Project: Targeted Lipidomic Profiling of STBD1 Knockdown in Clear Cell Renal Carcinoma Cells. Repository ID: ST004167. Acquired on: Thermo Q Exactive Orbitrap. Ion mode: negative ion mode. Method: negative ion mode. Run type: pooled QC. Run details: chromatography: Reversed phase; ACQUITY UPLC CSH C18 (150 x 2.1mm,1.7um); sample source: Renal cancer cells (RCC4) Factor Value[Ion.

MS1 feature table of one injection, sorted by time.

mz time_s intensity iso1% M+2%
297.7821 76 1.8e4 - -
215.8166 76 1.7e4 - -
213.8189 76 1.7e4 - -
401.8811 76 1.5e4 - -
313.8368 78 1.8e4 - -
343.8982 78 1.5e4 73 -
233.1546 79 5.5e4 - -
343.2282 79 3.9e4 28 -
512.2997 79 3.1e4 30 -
571.2896 81 3.0e4 - -
612.3312 81 2.9e4 36 -
295.2281 81 2.6e4 - -
319.8175 81 2.5e4 - -
319.2282 81 2.2e4 - -
277.8750 81 1.8e4 - -
270.2079 81 1.8e4 - -
445.8205 81 1.5e4 - -
450.2632 82 3.4e4 31 -
287.9038 82 2.9e4 - -
321.8144 82 2.6e4 - -
219.8326 82 2.4e4 - -
234.8197 82 2.4e4 - -
206.9500 82 2.0e4 - -
227.7954 82 1.9e4 - -
487.0232 82 1.9e4 - -
521.9914 84 9.4e4 38 48
597.3054 84 7.8e4 26 -
538.3157 84 5.1e4 31 -
532.0203 84 4.9e4 37 -
511.9624 84 4.3e4 45 86
588.3313 84 3.5e4 43 -
207.8365 84 3.3e4 - -
635.9693 84 2.3e4 - -
645.9970 84 1.7e4 - -
552.2739 86 1.4e5 33 8
337.2058 86 4.2e4 - -
345.2438 86 2.3e4 - -
847.3946 86 1.8e4 53 -
334.1664 86 1.6e4 - -
373.0456 86 1.6e4 - -
522.2843 87 5.9e4 27 -
564.3313 87 4.6e4 29 -
478.2580 87 3.0e4 - -
733.4177 87 3.0e4 41 -
225.7983 87 2.2e4 - -
422.3280 87 1.9e4 - -
568.2664 87 1.6e4 - -
526.2945 89 1.2e5 31 -
483.2734 89 5.3e4 26 -
388.2531 89 4.3e4 18 -
409.2372 89 2.8e4 - -
736.1389 90 5.8e4 50 18
476.2788 90 4.6e4 32 -
614.3471 90 2.5e4 39 -
381.2321 90 2.4e4 - -
509.2890 92 1.6e5 24 4
243.9530 92 1.3e5 - -
250.1449 92 9.3e4 15 -
526.3156 92 6.0e4 31 -
485.2829 92 1.6e4 50 -
554.2895 94 8.7e4 29 -
504.2740 94 3.8e4 28 -
409.2255 94 3.5e4 - -
355.0894 94 2.5e4 - -
502.2947 97 4.9e4 24 -
284.2235 97 1.9e4 - -
590.3472 97 1.9e4 - -
559.3752 97 1.6e4 - -
458.2921 98 1.5e4 - -
473.2833 100 1.0e5 28 5
321.2110 100 2.9e4 - -
395.2444 101 2.8e4 24 -
530.2884 103 3.2e4 28 -
650.4049 103 1.9e4 56 -
608.3576 103 1.8e4 - -
374.3282 103 1.5e4 - -
426.0316 104 5.4e4 - -
436.0601 104 4.8e4 26 44
428.0284 104 3.0e4 - -
384.0890 104 2.9e4 - -
401.0928 104 2.0e4 - -
676.3064 106 1.9e4 - -
568.3266 106 1.6e4 - -
373.2751 108 3.9e4 - -
480.3107 108 3.6e4 - -
608.3193 108 3.6e4 - -
248.9623 108 3.6e4 - -
634.3341 108 2.1e4 - -
581.9581 108 1.7e4 - -
255.2330 109 4.0e4 - -
221.8423 109 2.9e4 - -
217.8654 109 2.8e4 - -
243.1965 109 2.6e4 - -
1365.9744 109 1.7e4 - -
713.3520 109 1.5e4 - -
687.3680 111 1.5e5 39 -
452.2786 111 1.3e5 20 -
777.3527 111 1.0e5 41 -
596.0098 111 9.9e4 44 74
625.3621 111 8.6e4 25 -
606.0392 111 8.5e4 41 24
631.3490 111 7.3e4 28 28
755.3553 111 7.0e4 43 -
573.4280 111 6.9e4 - -
718.3126 111 5.1e4 61 -
845.3399 111 4.6e4 - -
585.9807 111 3.9e4 61 75
657.3523 111 3.9e4 - -
823.3438 111 3.9e4 - -
839.3227 111 3.8e4 - -
480.2733 111 3.3e4 - -
447.0644 111 3.3e4 - -
913.3283 111 2.7e4 - -
249.2611 111 2.6e4 - -
318.0694 111 2.5e4 - -
231.9174 111 2.4e4 - -
270.2157 111 2.1e4 - -
577.0847 111 2.1e4 - -
638.3686 111 2.0e4 - -
281.2487 111 2.0e4 - -
708.3582 111 1.9e4 - -
835.3114 111 1.8e4 - -
789.3089 111 1.7e4 - -
227.1650 111 1.6e4 - -
393.1012 111 1.6e4 - -
327.2542 111 1.5e4 - -
309.1708 111 1.5e4 - -
563.3619 112 1.5e5 29 26
299.0958 112 1.0e5 - -
1101.7823 112 9.0e4 52 -
328.0985 112 6.6e4 - -
594.3417 112 5.4e4 - -
640.3719 112 5.4e4 - -
721.3215 112 5.2e4 48 39
699.3369 112 5.1e4 - -
703.3488 112 4.9e4 - -
771.3361 112 4.6e4 40 -
645.3213 112 4.3e4 - -
693.3485 112 4.1e4 - -
786.3006 112 3.8e4 61 -
288.2928 112 3.7e4 - -
1169.7692 112 3.7e4 - -
512.3636 112 3.6e4 - -
590.3805 112 3.4e4 - -
743.3039 112 3.4e4 - -
767.3239 112 3.1e4 - -
401.1274 112 3.0e4 - -
854.2879 112 2.9e4 - -
248.6874 112 2.9e4 - -
571.3782 112 2.7e4 - -
725.3399 112 2.6e4 - -
255.8223 112 2.6e4 - -
891.3306 112 2.5e4 - -
761.3370 112 2.4e4 - -
260.9158 112 1.8e4 - -
446.1258 112 1.8e4 - -
384.1611 112 1.6e4 - -
471.3333 112 1.6e4 - -
202.1161 112 1.5e4 - -
680.4147 114 5.8e4 - -
390.2684 114 5.2e4 - -
1013.7300 114 3.6e4 - -
247.1186 114 3.3e4 - -
201.0765 114 3.0e4 - -
497.2946 114 2.9e4 - -
687.7745 114 2.7e4 - -
215.1650 114 2.6e4 - -
506.3252 114 2.3e4 - -
202.9821 114 2.1e4 - -
430.1303 114 1.9e4 - -
257.1396 114 1.7e4 - -
255.1967 114 1.7e4 - -
907.3097 114 1.5e4 - -
667.3053 116 3.6e4 - -
222.7256 116 3.2e4 - -
280.1516 116 2.9e4 - -
1768.7792 116 2.7e4 - -
210.9494 116 1.6e4 - -
489.2782 116 1.6e4 - -
484.3318 117 1.8e5 - -
621.3131 117 9.0e4 38 -
585.2630 117 4.3e4 - -
219.8452 117 4.1e4 - -
689.3009 117 4.0e4 - -
546.2818 117 3.1e4 - -
574.2771 117 2.9e4 - -
757.2882 117 2.5e4 - -
543.2970 117 2.4e4 - -
615.2962 117 2.1e4 - -
611.2846 117 1.9e4 - -
605.2965 117 1.9e4 - -
524.2997 119 1.3e5 27 -
580.3630 119 2.5e4 - -
416.2845 119 1.7e4 - -
681.2969 120 1.4e5 36 -
698.2873 120 1.1e5 41 -
793.2804 120 4.2e4 36 -
524.3355 120 4.0e4 - -
368.3174 120 3.6e4 - -
582.3211 120 3.3e4 - -
753.2268 120 2.6e4 43 -
248.9839 120 2.3e4 - -
717.2169 120 2.0e4 - -
242.9058 120 1.5e4 - -
511.3049 122 4.6e4 - -
664.4206 122 3.0e4 - -
1307.5656 122 1.8e4 86 73
402.3019 125 3.3e4 28 -
429.1083 125 2.1e4 - -
257.2124 125 1.8e4 - -
526.3522 127 1.6e5 28 5
339.2333 127 5.6e4 22 -
504.2717 127 3.9e4 26 -
554.3469 127 2.9e4 25 -
205.8395 127 2.9e4 - -
572.2592 127 2.0e4 - -
257.8194 127 1.9e4 - -
437.2586 129 4.6e4 - -
655.4228 129 3.5e4 39 -
640.2466 129 1.5e4 - -
600.3892 130 1.5e4 - -
438.3000 132 1.5e5 23 -
552.3680 132 5.0e4 30 -
462.2999 134 1.9e5 28 -
530.2873 134 1.5e4 - -
401.1433 135 3.2e4 24 -
694.4312 136 3.5e4 43 -
464.3159 138 3.6e4 23 -
283.2647 138 1.9e4 - -
349.2424 138 1.8e4 - -
564.0023 140 2.4e4 37 61
429.1084 141 6.3e4 36 18
358.2428 141 2.1e4 - -
481.3000 141 1.8e4 - -
720.4466 143 1.6e4 48 -
611.3746 144 1.6e4 - -
377.1432 145 2.9e4 - -
497.3970 145 1.8e4 36 -
678.3997 148 1.7e4 35 -
328.2321 148 1.6e4 - -
513.2899 149 2.1e4 41 -
704.3381 150 2.2e4 - -
594.3421 150 1.6e4 - -
271.2283 151 1.8e5 18 -
636.3505 151 5.2e4 30 -
265.8511 151 1.5e4 - -
339.2333 151 1.5e4 - -
508.3414 153 3.0e4 32 -
450.2998 153 2.9e4 30 -
506.3257 153 2.1e4 - -
661.0019 153 1.9e4 - -
680.0575 153 1.7e4 - -
670.0296 154 3.8e4 59 55
660.0009 154 2.5e4 - -
594.3789 155 3.7e4 40 -
523.3496 155 2.6e4 - -
661.9979 155 2.5e4 53 37
419.3023 155 2.2e4 - -
409.2734 155 2.1e4 - -
427.1588 157 8.2e4 38 -
472.1568 157 4.1e4 35 -
456.1619 157 2.1e4 33 -
356.1301 159 1.0e5 21 -
297.2439 159 9.2e4 20 -
372.1251 159 6.9e4 27 -
548.2979 159 3.9e4 22 -
346.1013 159 3.8e4 19 37
428.1877 159 3.2e4 - -
616.2853 159 2.2e4 - -
325.1330 159 1.8e4 - -
328.1350 160 6.1e4 - -
464.1641 160 2.2e4 - -
474.1929 160 2.1e4 - -
534.3211 163 2.5e4 36 -
490.1122 166 1.9e4 - -
299.0268 166 1.5e4 - -
382.1458 168 4.0e4 - -
678.1551 168 2.6e4 - -
491.1554 168 2.4e4 - -
367.2648 168 1.7e4 - -
526.8500 168 1.7e4 - -
507.1506 168 1.5e4 - -
412.1929 169 1.2e5 23 -
353.1431 169 1.1e5 23 -
735.5214 169 8.0e4 37 -
666.5374 169 7.6e4 - -
403.1586 169 6.8e4 - -
752.5114 169 6.6e4 37 -
429.2669 169 6.0e4 22 -
473.2835 169 5.5e4 36 -
403.2673 169 4.9e4 23 -
427.2874 169 3.8e4 - -
236.1054 169 3.5e4 - -
294.1796 169 3.4e4 - -
849.4988 169 3.3e4 71 -
486.1934 169 3.2e4 43 -
445.1906 169 2.7e4 - -
398.1407 169 2.4e4 39 -
455.1923 169 2.3e4 - -
221.1546 169 2.1e4 - -
734.5239 169 2.0e4 - -
1123.5658 169 1.9e4 72 -
428.2708 169 1.7e4 - -
455.2109 169 1.6e4 - -
448.1564 169 1.6e4 - -
454.1354 171 3.5e4 - -
396.3486 171 2.0e4 - -
457.3178 171 1.7e4 - -
456.1322 173 2.1e4 34 -
492.1090 173 2.0e4 - -
552.3675 174 1.7e4 - -
429.1745 179 6.1e4 37 -
474.1722 179 3.3e4 38 -
458.1778 179 2.6e4 - -
342.2475 182 4.1e4 - -
554.3835 183 6.8e4 32 -
408.1616 183 6.1e4 29 -
532.3031 183 4.8e4 25 -
285.2439 183 1.6e4 - -
379.1587 184 1.8e5 22 7
424.1566 184 7.2e4 26 -
398.1326 184 2.4e4 - -
668.2778 184 1.5e4 - -
600.2905 186 2.4e4 - -
299.2596 191 6.3e4 19 -
466.3311 192 1.5e5 24 -
341.1430 192 1.3e5 - -
370.1458 192 3.7e4 17 -
386.1407 192 3.3e4 18 -
342.1509 194 2.4e4 - -
551.3297 194 2.1e4 - -
675.3360 195 2.0e4 44 -
207.8365 197 2.1e4 - -
577.3455 202 8.1e4 26 34
587.3746 202 5.8e4 33 -
701.3517 202 5.5e4 51 14
541.3689 204 3.6e4 25 -
367.1586 204 2.8e4 - -
405.1745 204 2.7e4 - -
604.3648 204 2.1e4 49 -
450.1721 205 1.5e4 - -
481.3328 207 2.7e4 40 -
533.2925 210 9.1e4 33 -
669.2672 210 2.1e4 46 -
601.2798 211 3.5e4 - -
550.2829 211 3.4e4 - -
499.3647 214 2.1e4 33 -
346.8719 216 3.7e4 - -
248.9868 216 3.3e4 - -
212.9107 216 3.0e4 - -
521.3279 216 1.9e4 - -
403.2648 219 5.6e4 33 -
299.2596 221 9.3e4 - -
395.2443 221 2.4e4 - -
596.3944 222 1.6e4 - -
356.2636 223 1.7e4 - -
734.0200 223 2.3e4 73 102
300.2631 223 2.0e4 - -
441.2036 226 5.6e4 - -
551.3808 226 3.2e4 30 -
744.0488 226 2.3e4 61 75
328.9039 232 6.4e4 - -
398.2132 232 3.4e4 - -
384.8627 232 2.8e4 - -
430.9271 232 2.8e4 - -
447.3336 232 2.7e4 - -
495.8465 232 2.5e4 - -
524.8497 232 2.3e4 - -
424.9107 232 2.2e4 - -
309.1712 232 2.0e4 - -
231.8710 232 1.7e4 - -
216.7801 232 1.7e4 - -
283.1706 232 1.7e4 - -
473.2829 234 1.4e5 37 -
265.1481 234 1.1e5 15 -
430.1138 234 8.9e4 - -
354.1507 234 7.7e4 - -
304.9143 234 7.1e4 - -
362.9409 234 6.8e4 - -
440.8894 234 6.5e4 - -
456.2189 234 5.9e4 - -
576.8641 234 5.8e4 - -
221.1544 234 5.4e4 - -
429.1128 234 5.4e4 - -
457.2264 234 5.0e4 - -
239.9492 234 4.7e4 - -
718.8560 234 4.6e4 - -
442.8947 234 4.6e4 - -
526.8498 234 4.5e4 - -
374.9068 234 4.4e4 - -
225.8970 234 4.3e4 - -
436.8773 234 4.1e4 - -
507.8761 234 3.9e4 - -
442.1669 234 3.7e4 - -
229.9204 234 3.4e4 - -
326.9036 234 3.4e4 - -
338.1976 234 3.3e4 - -
390.8742 234 3.3e4 - -
504.8651 234 3.3e4 - -
434.1438 234 3.3e4 - -
